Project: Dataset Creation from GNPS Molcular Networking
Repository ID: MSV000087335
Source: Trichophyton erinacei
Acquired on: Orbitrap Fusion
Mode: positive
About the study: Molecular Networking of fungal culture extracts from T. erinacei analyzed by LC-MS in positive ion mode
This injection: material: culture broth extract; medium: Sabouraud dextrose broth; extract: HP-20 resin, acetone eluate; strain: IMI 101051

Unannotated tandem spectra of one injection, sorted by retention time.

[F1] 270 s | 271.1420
m/z 169.127 : 59 | 170.115 : 8 | 211.178 : 19 | 225.182 : 8 | 253.115 : 100 | 254.089 : 70 | 255.009 : 7.

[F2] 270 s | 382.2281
m/z 172.060 : 4 | 226.208 : 5 | 254.098 : 11 | 309.243 : 5 | 336.186 : 9 | 337.201 : 12 | 354.187 : 100 | 355.111 : 17 | 364.158 : 90 | 365.114 : 19.

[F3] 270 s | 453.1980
m/z 236.169 : 10 | 254.102 : 4 | 309.026 : 4 | 311.127 : 9 | 323.054 : 11 | 325.083 : 6 | 337.207 : 5 | 341.164 : 10 | 351.999 : 6 | 364.192 : 7 | 382.264 : 16 | 383.096 : 4 | 383.957 : 4 | 406.231 : 4 | 407.233 : 6 | 408.208 : 18 | 424.122 : 11 | 425.249 : 47 | 426.140 : 11 | 434.098 : 18 | 435.192 : 100 | 436.171 : 29.

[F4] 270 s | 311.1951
m/z 169.124 : 15 | 212.085 : 15 | 236.187 : 48 | 237.227 : 6 | 254.034 : 5 | 283.176 : 100 | 284.154 : 14.

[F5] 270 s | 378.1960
m/z 129.088 : 30 | 207.122 : 15 | 211.229 : 24 | 220.154 : 24 | 234.093 : 16 | 236.178 : 61 | 238.105 : 26 | 247.113 : 18 | 249.141 : 26 | 250.137 : 19 | 264.116 : 59 | 267.219 : 24 | 293.086 : 18 | 296.247 : 21 | 303.085 : 19 | 321.183 : 58 | 322.262 : 17 | 331.098 : 19 | 332.197 : 19 | 333.175 : 70 | 335.121 : 15 | 343.085 : 20 | 349.147 : 33 | 350.165 : 28 | 351.097 : 34 | 359.171 : 40 | 360.195 : 100 | 361.154 : 92.

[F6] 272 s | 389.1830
m/z 245.171 : 14 | 323.214 : 80 | 324.184 : 6 | 353.210 : 10 | 371.195 : 100 | 372.211 : 7.

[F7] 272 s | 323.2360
m/z 96.055 : 8 | 164.128 : 79 | 165.084 : 11 | 210.156 : 71 | 211.146 : 7 | 277.179 : 100 | 278.110 : 28.

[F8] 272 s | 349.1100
m/z 202.060 : 8 | 229.143 : 100 | 247.149 : 6 | 258.138 : 5 | 259.114 : 6 | 271.143 : 20 | 276.110 : 17 | 313.131 : 5 | 331.135 : 83 | 332.092 : 65.

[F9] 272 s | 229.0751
m/z 156.075 : 85 | 157.087 : 5 | 168.098 : 37 | 169.047 : 5 | 183.145 : 100 | 184.113 : 7 | 185.147 : 14.

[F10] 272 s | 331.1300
m/z 202.063 : 16 | 228.086 : 9 | 229.134 : 5 | 230.085 : 12 | 240.042 : 4 | 241.071 : 6 | 253.130 : 11 | 254.106 : 9 | 258.060 : 7 | 267.140 : 8 | 271.068 : 100 | 272.052 : 18 | 283.144 : 8 | 285.122 : 16 | 295.057 : 7 | 296.000 : 7 | 301.085 : 21 | 302.246 : 6 | 313.110 : 31 | 314.096 : 14.

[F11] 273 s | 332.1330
m/z 131.044 : 21 | 184.066 : 7 | 202.165 : 95 | 203.108 : 17 | 212.105 : 6 | 228.063 : 11 | 229.071 : 12 | 230.070 : 33 | 236.088 : 16 | 241.169 : 8 | 253.034 : 16 | 254.066 : 15 | 258.146 : 11 | 267.151 : 8 | 270.091 : 8 | 271.134 : 100 | 272.114 : 33 | 283.086 : 17 | 283.990 : 7 | 285.101 : 20 | 286.123 : 12 | 295.095 : 8 | 296.172 : 12 | 301.101 : 30 | 302.052 : 7 | 313.145 : 54 | 314.120 : 33 | 315.089 : 7.

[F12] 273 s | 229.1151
m/z 156.074 : 86 | 157.079 : 10 | 168.055 : 42 | 169.074 : 8 | 183.128 : 100 | 184.114 : 14 | 185.163 : 14 | 186.046 : 5.
